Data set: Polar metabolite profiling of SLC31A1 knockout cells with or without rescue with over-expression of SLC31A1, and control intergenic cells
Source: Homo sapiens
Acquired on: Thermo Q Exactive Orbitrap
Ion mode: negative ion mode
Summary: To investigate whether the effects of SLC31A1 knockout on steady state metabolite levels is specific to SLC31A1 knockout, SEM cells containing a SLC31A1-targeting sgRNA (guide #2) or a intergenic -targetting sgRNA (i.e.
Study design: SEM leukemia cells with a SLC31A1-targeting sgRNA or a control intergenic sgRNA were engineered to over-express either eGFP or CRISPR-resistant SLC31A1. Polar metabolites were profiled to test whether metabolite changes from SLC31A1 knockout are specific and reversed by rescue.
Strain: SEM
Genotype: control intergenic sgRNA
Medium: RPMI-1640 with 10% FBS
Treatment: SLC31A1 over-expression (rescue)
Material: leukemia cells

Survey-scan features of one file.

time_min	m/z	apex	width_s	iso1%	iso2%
1.24	146.036	5.4e5	7	-	-
1.24	202.074	5.3e5	7	-	-
1.24	124.052	5.3e5	8	-	-
1.24	187.063	5.3e5	7	-	-
1.24	150.031	5.1e5	7	-	-
1.24	173.047	5.1e5	7	-	-
1.24	191.058	5.0e5	7	-	-
1.24	108.020	5.0e5	7	-	-
1.24	166.062	4.9e5	7	-	-
1.24	107.025	4.8e5	7	-	-
1.24	176.047	4.7e5	7	-	-
1.24	120.057	4.6e5	7	-	-
1.24	177.078	4.6e5	7	-	-
1.24	186.079	4.3e5	7	-	-
1.24	133.041	4.3e5	7	-	-
1.24	172.063	4.3e5	7	-	-
1.24	178.062	4.2e5	7	-	-
1.24	194.940	4.2e5	11	-	-
1.24	214.074	4.1e5	7	-	-
1.24	135.020	4.1e5	7	-	-
1.24	198.079	4.0e5	7	-	-
1.24	216.089	4.0e5	7	-	-
1.24	120.020	3.9e5	7	-	-
1.24	205.073	3.8e5	5	-	-
1.24	292.892	3.8e5	5	-	-
1.24	105.046	3.8e5	7	-	-
1.24	149.047	3.7e5	5	-	-
1.24	370.869	3.7e5	3	-	-
1.24	201.078	3.6e5	5	-	-
1.24	153.031	3.6e5	10	-	-
1.24	180.042	3.6e5	7	-	-
1.24	151.051	3.4e5	7	-	-
1.24	162.031	3.4e5	10	-	-
1.24	138.031	3.4e5	7	-	-
1.24	177.042	3.3e5	7	-	-
1.24	113.036	3.3e5	8	-	-
1.24	217.073	3.2e5	5	-	-
1.24	144.057	3.2e5	7	-	-
1.24	149.036	3.2e5	7	-	-
1.24	154.943	3.1e5	5	-	-
1.24	203.058	3.1e5	5	-	-
1.24	173.083	3.1e5	5	-	-
1.51	107.036	3.2e6	6	-	-
1.51	106.041	3.1e6	6	-	-
1.51	109.041	2.6e6	6	-	-
1.51	132.057	2.0e6	6	-	-
1.51	148.052	2.0e6	6	-	-
1.51	122.036	1.8e6	6	-	-
1.51	136.052	1.5e6	6	-	-
1.51	134.036	1.4e6	6	-	-
1.51	163.063	1.2e6	6	-	-
1.51	111.020	1.2e6	6	-	-
1.51	125.036	1.1e6	6	-	-
1.51	95.025	9.8e5	6	-	-
1.51	133.052	9.0e5	6	-	-
1.51	179.057	8.5e5	6	-	-
1.51	119.025	8.1e5	6	-	-
1.51	107.025	7.6e5	6	-	-
1.51	161.047	7.3e5	5	-	-
1.51	123.020	7.3e5	6	-	-
1.51	153.031	7.0e5	6	-	-
1.51	138.031	6.6e5	6	-	-
1.51	189.078	6.5e5	5	-	-
1.51	114.020	6.4e5	6	-	-
1.51	157.052	6.3e5	5	-	-
1.51	121.041	6.1e5	5	-	-
1.51	150.067	6.1e5	5	-	-
1.51	113.036	6.1e5	6	-	-
1.51	110.036	6.0e5	6	-	-
1.51	159.068	5.9e5	5	-	-
1.51	162.067	5.8e5	5	-	-
1.51	232.925	5.6e5	4	-	-
1.51	130.041	5.4e5	5	-	-
1.51	187.063	5.4e5	5	-	-
1.51	160.052	5.2e5	5	-	-
1.51	135.020	5.1e5	5	-	-
1.51	147.068	5.0e5	6	-	-
1.51	141.031	4.9e5	5	-	-
1.51	120.020	4.8e5	6	-	-
1.51	162.031	4.8e5	5	-	-
1.51	97.041	4.7e5	6	-	-
1.51	202.074	4.3e5	5	-	-
1.51	146.036	4.3e5	5	-	-
1.51	149.036	4.0e5	5	-	-
1.51	177.078	3.9e5	5	-	-
1.51	198.079	3.9e5	5	-	-
1.51	105.046	3.7e5	5	-	-
1.51	72.993	3.5e5	5	-	-
1.51	216.089	3.5e5	5	-	-
1.51	127.051	3.4e5	5	-	-
1.51	232.084	3.2e5	6	-	-
1.51	154.943	3.1e5	5	-	-
1.57	907.534	3.5e5	8	67	-
1.57	465.305	3.3e5	12	20	-
1.60	883.536	3.0e6	13	49	-
1.60	834.530	2.8e6	17	70	-
1.60	865.504	2.5e6	10	60	-
1.60	747.520	2.4e6	14	-	-
1.60	836.545	2.3e6	16	49	-
1.60	861.552	2.0e6	16	56	-
1.60	764.524	1.5e6	25	41	-
1.60	819.520	1.4e6	10	42	-
1.60	790.545	1.2e6	19	-	-
1.60	123.902	8.4e5	57	-	-
1.60	810.531	8.1e5	14	53	-
1.60	787.535	6.8e5	11	-	-
1.60	821.534	5.6e5	10	51	-
1.60	859.534	4.6e5	11	-	-
1.60	98.398	3.6e5	10	-	-
1.61	489.279	5.3e5	9	-	-
1.62	477.290	2.1e6	10	25	2
1.62	760.515	1.5e6	13	42	-
1.62	909.551	1.0e6	11	48	-
1.62	911.566	9.8e5	11	60	-
1.62	864.572	8.8e5	11	-	-
1.62	894.587	7.5e5	11	-	-
1.62	473.283	6.5e5	10	-	-
1.62	945.355	5.7e5	10	53	-
1.62	723.520	5.6e5	10	39	-
1.62	773.535	5.5e5	10	-	-
1.62	395.263	5.3e5	9	-	-
1.62	312.291	4.8e5	5	-	-
1.62	116.935	3.7e5	54	-	-
1.62	896.603	3.2e5	8	-	-
1.65	748.528	1.9e6	19	40	-
1.65	868.571	1.2e6	24	60	-
1.65	381.248	1.0e6	10	-	-
1.65	536.506	1.0e6	11	38	9
1.65	767.544	1.0e6	16	-	-
1.65	812.547	9.7e5	11	52	-
1.65	114.936	6.5e5	27	-	-
1.65	857.519	6.4e5	10	-	-
1.65	913.580	5.6e5	10	-	-
1.65	714.510	3.9e5	8	-	-
1.65	961.331	3.5e5	6	-	-
1.65	808.514	3.4e5	8	-	-
1.67	353.216	9.7e5	10	28	-
1.67	698.559	5.6e5	11	-	-
1.67	671.468	3.3e5	11	43	-
1.67	792.541	3.7e6	24	38	29
1.67	863.566	1.9e6	17	-	-
1.67	775.551	1.5e6	13	58	-
1.67	311.188	1.4e6	9	-	-
1.67	325.205	1.0e6	6	-	-
1.67	774.545	9.5e5	11	-	-
1.67	751.550	9.4e5	11	-	-
1.67	866.556	8.9e5	13	57	-
1.67	842.555	8.5e5	13	-	-
1.67	367.232	8.5e5	10	-	-
1.67	325.201	7.6e5	6	-	-
1.67	673.483	6.4e5	38	-	-
1.67	674.486	4.8e5	14	-	-
1.67	872.602	4.6e5	10	-	-
1.67	394.271	4.5e5	8	-	-
1.67	814.561	4.4e5	10	-	-
1.67	701.513	3.9e5	6	-	-
1.67	575.995	3.5e5	6	-	-
1.67	311.296	3.3e5	3	-	-
1.70	766.541	2.3e6	33	-	-
1.70	870.587	1.6e6	22	-	-
1.70	786.531	1.6e6	19	-	-
1.70	265.148	1.4e6	11	-	-
1.70	700.437	7.8e5	9	-	-
1.70	645.451	5.6e5	7	28	-
1.70	399.255	4.3e5	6	-	-
1.70	77.794	4.2e5	8	-	-
1.70	552.274	3.5e5	6	-	-
1.72	284.268	2.3e6	16	-	-
1.72	616.472	8.2e5	21	-	-
1.72	297.171	5.2e5	14	-	-
1.73	172.958	2.6e6	6	-	-
1.73	686.422	1.8e6	8	32	-
1.73	672.407	1.1e6	12	37	-
1.73	892.572	1.0e6	14	-	-
1.73	324.172	8.5e5	8	-	-
1.73	337.185	8.1e5	15	-	-
1.73	746.515	7.3e5	14	-	-
1.73	284.141	4.9e5	9	-	-
1.73	349.031	4.6e5	6	-	-
1.73	373.046	4.0e5	6	-	-
1.73	382.016	3.6e5	4	-	-
1.75	763.562	2.7e6	27	52	-
1.75	818.557	2.6e6	22	59	-
1.75	311.150	2.3e6	15	-	-
1.75	763.205	2.0e6	14	40	-
1.75	281.249	1.6e6	17	24	-
1.75	311.154	1.5e6	9	-	-
1.75	722.515	1.4e6	21	-	-
1.75	716.524	1.0e6	24	-	-
1.75	241.218	1.0e6	10	-	-
1.75	290.991	9.5e5	13	-	-
1.75	799.252	8.9e5	14	-	-
1.75	339.164	7.6e5	16	-	-
1.75	393.769	7.4e5	14	-	-
1.75	486.941	6.4e5	16	-	-
1.75	311.134	5.9e5	6	-	-
1.77	323.169	3.0e6	14	-	-
1.77	226.006	2.1e6	6	-	-
1.77	242.006	7.8e5	8	-	-
1.78	350.017	2.8e6	12	17	-
1.78	379.040	2.4e6	11	-	-
1.78	365.989	2.4e6	15	-	-
1.78	183.012	2.2e6	14	-	-
1.78	366.982	1.9e6	14	-	-
1.78	427.000	1.8e6	11	-	-
1.78	123.999	1.7e6	29	-	-
1.78	382.998	1.4e6	12	-	-
1.78	316.949	1.1e6	3	-	-
1.78	267.025	1.0e6	8	-	-
1.78	743.544	9.5e5	17	-	-
1.78	325.149	8.7e5	9	-	-
1.78	269.249	8.6e5	9	-	-
1.78	80.131	7.6e5	9	-	-
1.78	482.255	6.8e5	7	-	-
1.78	309.985	6.2e5	9	-	-
1.78	306.027	4.3e5	11	-	-
1.80	275.980	3.4e6	11	-	-
1.80	260.993	2.5e6	12	21	-
1.80	341.061	1.6e6	11	-	-
1.80	528.273	6.9e5	17	-	-
1.80	522.922	6.1e5	21	-	-
1.81	224.002	3.1e6	9	-	-
1.81	185.969	2.8e6	25	-	-
1.81	798.250	2.4e6	16	-	-
1.81	847.591	2.3e6	32	-	-
1.81	249.153	2.3e6	11	-	-
1.81	259.985	2.0e6	12	-	-
1.81	750.546	2.0e6	32	-	-
1.81	168.966	1.8e6	9	-	-
1.81	305.019	1.8e6	11	-	-
1.81	223.028	1.7e6	13	-	-
1.81	878.973	1.6e6	13	53	-
1.81	105.751	1.5e6	13	-	-
1.81	94.753	1.5e6	14	-	-
1.81	815.029	1.4e6	11	-	-
1.81	426.987	1.4e6	9	-	-
1.81	94.225	1.3e6	11	-	-
1.81	337.013	1.2e6	11	-	-
1.81	341.180	1.2e6	12	-	-
1.81	281.122	1.2e6	6	-	-
1.81	280.952	1.1e6	7	-	-
1.81	707.141	1.1e6	9	-	-
1.81	334.002	9.5e5	13	-	-
1.81	244.017	8.5e5	8	-	-
1.81	768.555	6.8e5	17	-	-
1.81	482.757	6.7e5	7	-	-
1.81	293.122	6.4e5	6	-	-
1.81	693.126	6.4e5	9	-	-
1.81	305.975	6.3e5	11	-	-
1.81	235.031	4.8e5	8	-	-
1.81	243.011	3.9e5	9	-	-
1.83	327.164	1.5e6	13	-	-
1.83	416.948	1.4e6	14	-	-
1.83	673.158	8.1e5	9	-	-
1.83	269.122	6.7e5	11	-	-
1.83	422.031	4.1e5	9	-	-
1.83	391.025	3.7e6	10	16	-
1.83	212.002	3.6e6	14	-	-
1.83	94.114	3.3e6	11	-	-
1.83	94.113	2.2e6	13	-	-
1.83	227.202	2.0e6	10	-	-
1.83	506.979	1.8e6	13	-	-
1.83	154.996	1.8e6	9	-	-
1.83	742.541	1.7e6	36	-	-
1.83	363.978	1.7e6	11	-	-
1.83	584.358	1.3e6	19	-	-
1.83	378.967	1.1e6	13	-	-
1.83	313.148	1.0e6	9	-	-
1.83	422.766	9.8e5	8	-	-
1.83	267.106	9.2e5	8	-	-
1.83	239.129	9.0e5	8	-	-
1.83	179.017	8.6e5	8	-	-
1.83	379.046	7.6e5	9	-	-
1.83	310.174	7.5e5	9	-	-
1.83	277.181	6.0e5	10	-	-
1.83	373.033	5.3e5	9	-	-
1.83	226.109	5.2e5	8	-	-
1.83	277.145	4.8e5	3	-	-
1.85	423.036	2.3e6	11	-	-
1.85	421.038	1.4e6	10	-	-
1.86	244.009	3.9e6	12	-	-
1.86	276.988	3.9e6	11	14	-
1.86	239.060	2.5e6	9	-	-
1.86	226.030	2.3e6	9	-	-
1.86	388.061	2.0e6	9	-	-
1.86	832.986	1.5e6	8	50	-
1.86	318.998	1.4e6	8	-	-
1.86	314.951	1.4e6	12	-	-
1.86	373.992	1.3e6	8	-	-
1.86	226.033	1.2e6	8	-	-
1.86	205.160	1.1e6	17	-	-
1.86	378.812	1.1e6	9	-	-
1.86	316.949	1.0e6	5	-	-
1.86	485.992	9.4e5	19	-	-
1.86	423.233	7.8e5	8	-	-
1.86	379.205	7.3e5	11	-	-
1.86	269.140	6.4e5	9	-	-
1.86	229.987	5.9e5	9	-	-
1.86	223.134	5.6e5	5	-	-
1.86	386.075	5.4e5	8	-	-
1.86	289.024	5.1e5	8	-	-
1.86	150.014	5.0e5	8	-	-
1.86	255.070	4.8e5	5	-	-
1.86	236.106	3.6e5	8	-	-
1.89	216.124	2.8e6	11	-	-
1.89	848.603	2.5e6	70	-	-
1.89	309.171	2.3e6	10	-	-
1.89	199.170	2.3e6	13	-	-
1.89	257.990	1.5e6	8	-	-
1.89	583.931	7.8e5	8	-	-
1.89	227.997	6.6e5	4	-	-
1.89	299.202	6.5e5	6	-	-
1.89	271.228	4.9e5	5	-	-
1.89	379.061	4.2e5	7	-	-
1.89	356.118	4.1e5	8	-	-
1.90	505.971	9.7e5	11	-	-
1.90	579.937	6.7e5	12	-	-
1.91	338.107	7.7e5	14	-	-
1.91	774.545	6.2e5	6	-	-
1.91	745.560	6.2e5	53	-	-
1.91	482.255	5.4e5	14	57	-
1.91	834.531	5.4e5	8	-	-
1.91	241.054	5.1e5	5	-	-
1.91	299.027	4.6e5	5	-	-
1.91	422.014	4.1e5	5	-	-
1.91	277.029	3.7e5	5	-	-
1.91	381.950	3.7e5	6	-	-
1.93	350.985	2.4e6	10	12	76
1.93	640.904	6.0e5	13	-	-
1.93	499.102	5.4e5	11	-	-
1.93	261.059	4.2e5	6	-	-
1.94	682.013	3.8e6	7	37	12
1.94	349.978	2.5e6	9	-	-
1.94	551.957	2.5e6	12	28	-
1.94	240.034	1.9e6	8	-	-
1.94	185.155	1.8e6	9	-	-
1.94	849.607	1.4e6	70	-	-
1.94	354.102	1.2e6	10	-	-
1.94	332.975	9.6e5	13	-	-
1.94	794.554	9.1e5	19	-	-
1.94	227.017	8.1e5	3	-	-
1.94	317.183	5.5e5	6	-	-
1.94	135.945	5.4e5	16	-	-
1.94	776.560	5.3e5	16	-	-
1.94	226.181	5.3e5	15	-	-
1.94	582.343	4.3e5	12	-	-
1.94	500.280	4.2e5	11	-	-
1.94	273.098	4.0e5	5	-	-
1.94	581.934	3.7e5	6	-	-
1.94	409.237	3.5e5	11	-	-
1.94	585.361	3.2e5	13	-	-
1.94	585.928	3.2e5	6	-	-
1.96	556.327	8.1e5	17	45	-
1.96	253.145	6.6e5	7	-	-
1.96	282.208	5.6e5	6	-	-
1.96	577.992	4.0e5	7	-	-
1.96	456.975	3.0e6	11	35	40
1.96	639.900	2.6e6	11	-	-
1.96	503.974	2.6e6	9	26	-
1.96	149.010	1.7e6	10	-	-
1.96	744.556	1.4e6	72	-	-
1.96	332.984	1.0e6	11	-	-
1.96	480.311	9.1e5	16	-	-
1.96	262.064	9.0e5	8	-	-
1.96	194.082	7.6e5	10	-	-
1.96	272.039	7.1e5	8	-	-
1.96	768.554	5.8e5	17	-	-
1.96	114.936	4.9e5	41	-	-
1.96	334.981	4.8e5	13	-	-
1.96	646.987	4.5e5	13	-	-
1.96	507.255	4.0e5	12	-	-
1.96	845.576	3.9e5	6	-	-
1.96	264.061	3.3e5	6	-	-
1.96	336.328	3.2e5	13	-	-
1.98	498.291	2.4e6	13	37	-
1.98	515.992	1.0e6	10	-	-
1.99	166.040	1.6e6	10	-	-
1.99	575.996	1.3e6	8	28	-
1.99	376.974	1.0e6	11	-	-
1.99	251.483	8.4e5	11	-	-
1.99	389.180	8.3e5	10	-	-
1.99	240.007	4.7e5	6	-	-
1.99	197.049	4.4e5	8	-	-
1.99	397.018	4.3e5	5	-	-
1.99	641.897	3.6e5	11	-	-
1.99	485.086	3.6e5	8	-	-
1.99	356.170	3.4e5	13	-	-
1.99	282.044	3.4e5	10	-	-
1.99	514.966	3.3e5	5	-	-
2.01	305.147	3.8e5	10	-	-
2.01	576.952	3.3e5	10	-	-
2.02	354.962	2.5e6	8	16	36
2.02	757.096	1.2e6	8	-	-
2.02	201.113	9.1e5	8	-	-
2.02	255.114	7.9e5	8	-	-
2.02	149.097	7.1e5	11	-	-
2.02	417.075	6.7e5	8	-	-
2.02	475.228	6.1e5	11	-	-
2.02	155.108	6.0e5	13	-	-
2.02	171.060	5.6e5	6	-	-
